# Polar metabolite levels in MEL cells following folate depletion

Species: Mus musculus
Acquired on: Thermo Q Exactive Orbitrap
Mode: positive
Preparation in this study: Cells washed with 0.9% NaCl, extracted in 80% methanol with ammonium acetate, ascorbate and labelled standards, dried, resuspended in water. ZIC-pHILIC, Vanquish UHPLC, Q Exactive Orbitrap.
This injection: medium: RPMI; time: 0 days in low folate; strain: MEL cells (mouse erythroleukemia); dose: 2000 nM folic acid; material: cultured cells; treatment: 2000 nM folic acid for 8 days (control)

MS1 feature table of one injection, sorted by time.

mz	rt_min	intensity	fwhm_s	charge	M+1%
484.302	2.19	1.0e5	6	-	-
322.222	2.19	1.0e5	4	-	-
385.317	2.19	9.9e4	4	-	-
437.242	2.19	9.9e4	4	-	-
265.165	2.19	9.8e4	4	-	-
404.248	2.19	9.5e4	4	-	-
464.285	2.19	5.9e5	4	1	22
275.142	2.19	5.7e5	4	1	21
446.259	2.19	5.1e5	4	1	14
261.217	2.19	4.2e5	4	-	-
436.253	2.19	2.5e5	6	-	-
472.274	2.19	2.0e5	6	-	-
288.180	2.19	1.5e5	7	-	-
348.238	2.19	1.3e5	6	-	-
298.185	2.19	1.3e5	6	-	-
360.274	2.19	1.3e5	4	-	-
374.171	2.19	9.9e4	4	-	-
231.170	2.21	7.1e5	7	-	-
402.233	2.21	7.0e5	4	-	-
287.232	2.21	6.7e5	4	1	21
245.222	2.21	4.8e5	6	-	-
198.149	2.21	4.7e5	6	-	-
216.159	2.21	4.0e5	4	-	-
361.244	2.21	3.5e5	3	-	-
202.086	2.21	3.1e5	10	-	-
340.259	2.21	2.9e5	7	-	-
73.076	2.21	2.1e5	7	-	-
262.165	2.21	2.0e5	7	-	-
230.139	2.21	2.0e5	9	-	-
260.185	2.21	1.9e5	7	-	-
316.186	2.21	1.9e5	3	-	-
334.222	2.21	1.9e5	4	-	-
248.185	2.21	1.9e5	6	-	-
378.239	2.21	1.8e5	7	-	-
303.227	2.21	1.7e5	4	-	-
320.206	2.21	1.7e5	6	-	-
837.616	2.21	1.7e5	7	-	-
274.164	2.21	1.6e5	6	-	-
136.076	2.21	1.5e5	10	-	-
290.196	2.21	1.5e5	7	-	-
419.228	2.21	1.3e5	4	-	-
392.227	2.21	1.3e5	6	-	-
167.107	2.21	1.2e5	9	-	-
265.154	2.21	1.2e5	4	-	-
373.243	2.21	1.1e5	4	-	-
706.572	2.21	1.0e5	6	-	-
257.149	2.21	9.8e4	3	-	-
430.264	2.21	9.7e4	4	-	-
260.149	2.21	9.6e4	4	-	-
358.208	2.22	3.2e5	4	-	-
308.206	2.22	2.1e5	6	-	-
299.161	2.22	1.3e5	6	-	-
128.107	2.24	5.3e5	16	-	-
194.084	2.24	4.0e5	61	-	-
112.087	2.24	2.6e5	6	-	-
369.351	2.24	2.1e5	12	-	-
904.589	2.24	2.0e5	9	-	-
830.568	2.24	1.9e5	4	-	-
778.535	2.24	1.8e5	9	-	-
793.591	2.24	1.7e5	10	-	-
731.605	2.24	1.6e5	25	-	-
728.557	2.24	1.5e5	12	-	-
204.123	2.24	1.3e5	19	-	-
349.215	2.24	1.1e5	4	-	-
279.137	2.24	8.7e4	6	-	-
254.175	2.24	8.1e4	3	-	-
412.304	2.24	7.5e4	13	-	-
462.190	2.24	1.1e5	6	-	-
371.265	2.26	1.7e5	7	-	-
736.575	2.26	1.6e5	13	-	-
752.517	2.26	1.5e5	15	-	-
268.263	2.26	1.2e5	4	-	-
312.201	2.26	9.0e4	4	-	-
286.202	2.26	7.5e4	3	-	-
263.138	2.26	7.5e4	6	-	-
290.207	2.26	7.4e4	6	-	-
450.226	2.26	7.0e4	3	-	-
399.346	2.26	6.9e4	6	-	-
421.333	2.26	6.8e4	3	-	-
311.185	2.26	6.7e4	13	-	-
361.365	2.31	2.0e5	42	-	-
648.628	2.31	2.0e5	35	-	-
799.668	2.31	1.6e5	35	-	-
217.191	2.31	1.5e5	153	-	-
815.691	2.31	1.4e5	29	-	-
649.631	2.31	1.4e5	7	-	-
194.102	2.31	1.2e5	12	-	-
776.641	2.31	1.1e5	35	-	-
268.175	2.31	8.6e4	4	-	-
358.222	2.31	7.4e4	4	-	-
461.272	2.31	7.3e4	6	-	-
177.112	2.33	3.6e5	15	-	-
689.557	2.33	1.2e5	10	-	-
326.378	2.33	1.1e5	19	-	-
90.091	2.33	1.0e5	6	-	-
257.152	2.33	8.7e4	6	-	-
139.018	2.33	7.4e4	6	-	-
256.155	2.33	7.3e4	7	-	-
370.222	2.33	6.9e4	4	-	-
279.076	2.33	6.8e4	4	-	-
125.107	2.36	1.0e5	20	-	-
85.076	2.38	3.6e5	12	-	-
195.115	2.38	1.8e5	10	-	-
318.300	2.38	1.6e5	32	-	-
87.092	2.38	1.4e5	86	-	-
91.743	2.38	9.5e4	7	-	-
136.062	2.38	7.9e4	6	-	-
183.149	2.38	7.3e4	6	-	-
266.159	2.38	6.5e4	4	-	-
305.171	2.38	6.3e4	7	-	-
730.571	2.41	1.7e5	22	-	-
212.164	2.41	1.0e5	12	-	-
762.526	2.41	1.0e5	15	-	-
246.206	2.41	9.9e4	20	-	-
173.128	2.41	8.9e4	9	-	-
257.153	2.41	8.8e4	6	-	-
759.605	2.41	8.5e4	6	-	-
172.072	2.41	8.0e4	7	-	-
273.236	2.41	6.5e4	10	-	-
74.060	2.41	6.5e4	6	-	-
261.036	2.43	4.7e5	10	-	-
233.004	2.43	3.9e5	12	-	-
237.960	2.43	1.4e5	9	-	-
185.184	2.43	1.2e5	12	-	-
311.148	2.43	9.2e4	139	-	-
152.107	2.43	8.6e4	6	-	-
306.299	2.43	6.5e4	4	-	-
333.334	2.45	8.2e5	41	-	-
272.233	2.45	4.4e5	16	-	-
160.076	2.45	2.8e5	13	-	-
301.118	2.45	1.9e5	15	-	-
300.264	2.45	1.5e5	16	-	-
167.081	2.45	1.1e5	13	-	-
347.314	2.45	6.1e4	4	-	-
182.092	2.48	3.1e5	13	-	-
103.955	2.48	7.7e4	7	-	-
98.096	2.48	7.4e4	7	-	-
79.841	2.48	7.3e4	7	-	-
204.087	2.48	7.0e4	6	-	-
421.335	2.48	6.8e4	4	-	-
254.175	2.48	6.4e4	4	-	-
204.069	2.50	2.4e5	31	-	-
212.212	2.50	7.9e4	6	-	-
258.170	2.50	6.4e4	9	-	-
198.052	2.53	6.1e5	10	-	-
172.097	2.53	4.7e5	13	-	-
186.058	2.53	3.8e5	32	-	-
73.076	2.53	1.9e5	9	-	-
620.435	2.53	1.2e5	256	-	-
254.115	2.53	1.2e5	8	-	-
166.097	2.53	1.1e5	12	-	-
140.082	2.53	1.0e5	20	-	-
211.180	2.53	9.1e4	17	-	-
368.424	2.53	8.9e4	12	-	-
286.117	2.53	8.3e4	34	-	-
245.222	2.55	1.1e5	150	-	-
334.338	2.55	9.3e4	29	-	-
302.232	2.55	8.5e4	13	-	-
705.583	2.55	8.4e4	6	-	-
222.052	2.55	7.2e4	7	-	-
334.295	2.56	9.7e4	36	-	-
156.102	2.58	7.7e4	6	-	-
138.091	2.60	2.1e5	15	-	-
136.021	2.60	2.0e5	17	-	-
199.086	2.60	1.0e5	10	-	-
257.152	2.60	8.4e4	12	-	-
663.453	2.62	1.6e5	218	-	-
254.159	2.62	1.4e5	18	-	-
390.203	2.62	7.2e4	6	-	-
292.175	2.62	6.6e4	6	-	-
188.128	2.62	6.4e4	7	-	-
169.076	2.65	2.3e5	15	-	-
312.325	2.65	1.9e5	36	1	9
185.184	2.65	1.3e5	9	-	-
212.212	2.65	1.0e5	22	-	-
751.544	2.65	9.6e4	17	-	-
792.550	2.65	9.4e4	13	-	-
298.346	2.65	9.4e4	33	-	-
816.640	2.65	8.5e4	10	-	-
570.456	2.65	8.5e4	10	-	-
184.133	2.65	8.3e4	15	-	-
180.102	2.65	8.3e4	10	-	-
386.238	2.65	7.6e4	7	-	-
272.294	2.65	7.6e4	15	-	-
98.096	2.65	7.2e4	9	-	-
270.315	2.65	7.0e4	20	-	-
253.979	2.65	6.7e4	9	-	-
353.120	2.67	3.2e5	270	1	17
133.086	2.67	2.0e5	17	-	-
159.082	2.67	1.4e5	13	-	-
305.303	2.67	1.3e5	35	-	-
680.479	2.67	1.3e5	60	-	-
728.557	2.67	1.1e5	13	-	-
290.268	2.67	9.8e4	29	-	-
201.069	2.67	9.5e4	20	-	-
155.118	2.67	8.3e4	10	-	-
429.279	2.67	7.3e4	10	-	-
274.164	2.67	6.3e4	7	-	-
251.123	2.70	5.2e5	16	-	-
89.060	2.70	4.4e5	16	-	-
173.078	2.70	2.5e5	12	-	-
346.310	2.70	1.4e5	38	-	-
274.131	2.70	1.3e5	7	-	-
178.986	2.70	1.0e5	10	-	-
156.102	2.70	1.0e5	18	-	-
743.576	2.70	7.8e4	17	-	-
116.070	2.70	7.4e4	7	-	-
340.268	2.70	6.9e4	9	-	-
300.216	2.70	6.4e4	13	-	-
170.045	2.72	2.4e5	20	-	-
100.076	2.72	2.3e5	39	-	-
170.096	2.72	1.6e5	55	-	-
96.081	2.72	1.3e5	61	-	-
705.582	2.72	7.9e4	6	-	-
787.663	2.72	6.8e4	7	-	-
74.060	2.75	2.5e5	13	-	-
176.139	2.75	1.3e5	15	-	-
206.138	2.77	1.4e5	20	-	-
284.331	2.77	1.1e5	50	-	-
336.165	2.77	8.4e4	13	-	-
195.088	2.77	6.7e4	6	-	-
465.377	2.77	6.2e4	4	-	-
309.086	2.77	1.1e5	19	-	-
296.098	2.79	8.5e5	16	1	12
304.299	2.79	5.3e5	43	-	-
162.058	2.79	5.2e5	25	-	-
131.081	2.79	5.2e5	15	-	-
339.344	2.79	4.2e5	191	-	-
188.055	2.79	2.7e5	19	-	-
70.065	2.79	2.0e5	20	-	-
244.263	2.79	1.8e5	34	-	-
709.515	2.79	1.7e5	220	-	-
193.002	2.79	1.3e5	44	-	-
257.153	2.79	1.1e5	6	-	-
766.571	2.79	1.0e5	10	-	-
570.457	2.79	9.5e4	9	-	-
320.163	2.79	9.3e4	9	-	-
112.076	2.79	8.9e4	20	-	-
295.165	2.79	8.2e4	31	-	-
284.294	2.79	7.2e4	13	-	-
374.062	2.79	6.3e4	4	-	-
157.097	2.82	1.0e5	25	-	-
155.107	2.82	9.1e4	25	-	-
702.505	2.82	8.2e4	6	-	-
310.310	2.82	7.8e4	53	-	-
184.133	2.82	7.6e4	26	-	-
722.509	2.82	6.9e4	9	-	-
123.040	2.82	6.3e4	6	-	-
217.154	2.84	1.2e5	36	-	-
208.154	2.84	1.1e5	19	-	-
183.149	2.84	9.6e4	29	-	-
183.168	2.84	7.7e4	20	-	-
73.076	2.87	8.4e5	6	-	-
280.175	2.87	5.2e5	41	-	-
140.082	2.87	3.3e5	6	-	-
101.071	2.87	3.2e5	6	-	-
154.097	2.87	2.3e5	18	-	-
217.107	2.87	1.8e5	45	-	-
166.097	2.87	1.5e5	26	-	-
207.124	2.87	1.5e5	47	-	-
168.113	2.87	1.3e5	13	-	-
235.118	2.87	1.3e5	26	-	-
214.253	2.87	1.1e5	32	-	-
212.164	2.87	1.0e5	50	-	-
275.232	2.87	7.5e4	10	-	-
163.133	2.87	7.5e4	31	-	-
204.087	2.87	7.4e4	13	-	-
258.170	2.87	7.4e4	7	-	-
308.134	2.87	7.4e4	12	-	-
87.511	2.87	6.7e4	9	-	-
180.102	2.89	8.7e4	26	-	-
690.542	2.89	8.1e4	9	-	-
749.615	2.89	7.2e4	10	-	-
143.040	2.89	6.6e4	10	-	-
193.133	2.89	6.5e4	6	-	-
200.128	2.92	8.5e4	13	-	-
187.108	2.92	6.2e4	7	-	-
116.126	2.94	8.7e4	31	-	-
142.086	2.94	7.5e4	16	-	-
799.668	2.94	6.3e4	9	-	-
191.060	2.96	9.7e4	19	-	-
305.243	2.96	7.2e4	20	-	-
342.212	2.99	8.3e4	22	-	-
156.138	2.99	6.3e4	10	-	-
314.180	2.99	1.5e5	25	-	-
73.076	3.01	4.3e5	4	-	-
192.069	3.01	1.4e5	23	-	-
174.055	3.01	1.2e5	18	-	-
178.986	3.01	9.8e4	114	-	-
835.602	3.01	7.5e4	10	-	-
131.118	3.01	7.5e4	10	-	-
131.162	3.01	7.0e4	9	-	-
126.103	3.01	6.5e4	6	-	-
166.086	3.01	6.3e4	7	-	-
314.195	3.01	6.2e4	4	-	-
189.049	3.04	8.6e4	13	-	-
155.081	3.04	8.3e4	16	-	-
112.087	3.06	3.3e5	7	-	-
275.105	3.06	2.0e5	30	-	-
116.053	3.06	1.8e5	237	-	-
286.310	3.06	1.7e5	48	-	-
348.325	3.06	1.1e5	43	-	-
247.166	3.06	8.8e4	7	-	-
749.614	3.06	7.0e4	6	-	-
462.190	3.06	6.9e4	13	1	12
342.300	3.06	6.8e4	4	-	-
813.618	3.06	6.7e4	6	-	-
167.093	3.09	4.8e5	12	-	-
242.130	3.09	3.7e5	31	-	-
129.075	3.09	3.3e5	12	-	-
124.052	3.09	2.8e5	13	-	-
83.060	3.09	1.9e5	23	-	-
240.142	3.09	1.2e5	192	-	-
110.071	3.09	1.2e5	16	-	-
232.118	3.09	1.1e5	18	-	-
269.179	3.09	1.0e5	12	-	-
755.538	3.09	8.5e4	6	-	-
199.053	3.09	8.1e4	19	-	-
342.227	3.09	7.8e4	9	-	-
98.096	3.09	7.0e4	12	-	-
116.070	3.09	6.9e4	9	-	-
178.122	3.11	4.0e5	89	-	-
339.264	3.11	2.8e5	156	-	-
428.275	3.11	2.6e5	257	-	-
90.055	3.11	1.2e5	15	-	-
244.127	3.11	1.2e5	34	-	-
228.123	3.11	1.1e5	73	-	-
815.633	3.11	1.0e5	12	-	-
193.002	3.11	1.0e5	79	-	-
252.109	3.11	1.0e5	12	-	-
84.284	3.11	8.6e4	9	-	-
721.591	3.11	7.7e4	13	-	-
720.549	3.11	7.5e4	10	-	-
742.534	3.11	7.4e4	6	-	-
159.168	3.11	6.9e4	6	-	-
461.272	3.11	6.4e4	40	-	-
223.117	3.13	2.2e5	16	-	-
171.185	3.13	2.1e5	64	-	-
243.134	3.13	8.8e4	29	-	-
237.123	3.13	7.9e4	10	-	-
143.039	3.13	7.3e4	34	-	-
73.076	3.16	5.0e5	6	-	-
112.087	3.16	3.7e5	6	-	-
125.082	3.16	3.1e5	15	-	-
127.086	3.16	1.2e5	66	-	-
245.099	3.16	1.1e5	15	-	-
298.185	3.16	1.0e5	43	-	-
120.065	3.16	9.1e4	12	-	-
250.093	3.16	8.4e4	15	-	-
97.040	3.16	8.2e4	9	-	-
261.217	3.16	6.6e4	19	-	-
144.065	3.18	3.8e5	20	-	-
233.185	3.18	2.9e5	25	-	-
246.170	3.18	2.2e5	26	-	-
319.128	3.18	1.9e5	16	-	-
188.092	3.18	8.8e4	15	-	-
192.087	3.18	7.8e4	6	-	-
769.553	3.18	7.0e4	12	-	-
243.170	3.18	6.7e4	10	-	-
273.206	3.18	6.6e4	12	-	-
172.097	3.21	6.2e4	20	-	-
161.092	3.23	7.8e5	19	1	8
148.097	3.23	4.4e5	18	-	-
253.128	3.23	1.1e5	29	-	-
188.128	3.26	1.4e5	32	-	-
270.154	3.26	1.4e5	29	-	-
161.050	3.26	1.1e5	16	-	-
164.067	3.26	9.0e4	21	-	-
383.399	3.28	8.3e5	153	-	-
179.060	3.28	8.9e4	12	-	-
148.042	3.31	3.5e5	22	-	-
139.018	3.31	2.7e5	22	-	-
157.028	3.31	2.6e5	15	-	-
198.055	3.31	1.9e5	12	-	-
180.044	3.31	1.8e5	19	-	-
142.620	3.31	1.4e5	28	-	-
259.128	3.31	1.2e5	17	-	-
182.077	3.31	1.1e5	13	-	-
239.175	3.31	1.1e5	19	-	-
119.081	3.31	1.0e5	7	-	-
143.081	3.31	9.0e4	31	-	-
263.139	3.31	7.8e4	32	-	-
73.076	3.38	4.8e5	6	-	-
140.082	3.38	2.7e5	19	-	-
228.232	3.38	2.6e5	45	-	-
137.082	3.38	2.4e5	4	-	-
101.071	3.38	1.9e5	10	-	-
203.139	3.38	1.8e5	32	-	-
284.233	3.38	1.5e5	22	1	23
154.097	3.38	1.4e5	4	-	-
131.118	3.38	7.2e4	26	-	-
147.076	3.40	7.7e5	22	-	-
151.012	3.40	1.4e5	111	-	-
281.295	3.40	6.8e4	50	-	-
233.914	3.45	1.4e5	34	-	-
212.149	3.45	8.6e4	28	-	-
125.107	3.45	8.1e4	64	-	-
166.107	3.45	6.6e4	18	-	-
185.092	3.48	6.8e5	18	1	11
122.071	3.48	1.8e5	21	-	-
